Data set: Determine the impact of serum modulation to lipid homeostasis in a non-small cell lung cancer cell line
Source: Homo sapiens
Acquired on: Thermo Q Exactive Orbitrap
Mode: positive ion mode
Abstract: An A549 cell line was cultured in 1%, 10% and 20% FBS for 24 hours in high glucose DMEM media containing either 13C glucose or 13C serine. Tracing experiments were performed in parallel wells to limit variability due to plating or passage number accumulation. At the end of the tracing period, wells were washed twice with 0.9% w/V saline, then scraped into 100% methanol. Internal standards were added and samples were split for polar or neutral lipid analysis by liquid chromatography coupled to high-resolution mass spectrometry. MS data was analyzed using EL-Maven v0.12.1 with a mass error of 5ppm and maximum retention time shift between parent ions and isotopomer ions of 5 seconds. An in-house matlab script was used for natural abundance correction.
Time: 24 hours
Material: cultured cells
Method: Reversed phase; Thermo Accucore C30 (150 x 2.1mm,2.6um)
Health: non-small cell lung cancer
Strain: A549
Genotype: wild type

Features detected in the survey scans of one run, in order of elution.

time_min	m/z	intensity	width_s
26.60	342.112	6.7e4	10
26.61	607.546	7.8e4	80
26.61	584.561	6.1e4	13
26.62	999.287	6.8e4	19
26.66	491.373	6.7e4	16
26.67	894.847	7.9e4	29
26.67	233.078	6.1e4	48
26.71	1058.294	6.8e4	29
26.71	287.163	6.0e4	22
26.71	284.294	6.0e4	14
26.74	989.920	9.5e4	9
26.74	447.116	6.9e4	59
26.75	376.395	2.7e5	8
26.75	680.631	8.5e4	8
26.75	361.326	6.9e4	142
26.75	658.653	6.6e4	40
26.75	528.373	6.2e4	8
26.76	993.933	6.7e4	8
26.76	607.456	6.6e4	8
26.77	549.415	7.7e4	39
26.77	330.208	6.1e4	13
26.78	991.927	8.7e4	13
26.79	1326.278	1.1e5	5
26.79	1356.323	8.0e4	31
26.79	600.432	6.3e4	73
26.80	401.075	6.9e4	28
26.81	696.665	1.4e5	8
26.81	963.904	1.1e5	10
26.81	678.665	7.4e4	6
26.81	329.174	7.1e4	44
26.81	390.222	7.0e4	13
26.81	676.660	6.0e4	4
26.82	966.914	7.2e4	6
26.83	1324.189	1.2e5	5
26.83	578.436	8.2e4	98
26.83	462.352	6.0e4	6
26.84	969.925	8.0e4	10
26.84	689.563	7.7e4	9
26.84	964.908	7.0e4	5
26.84	975.945	6.7e4	8
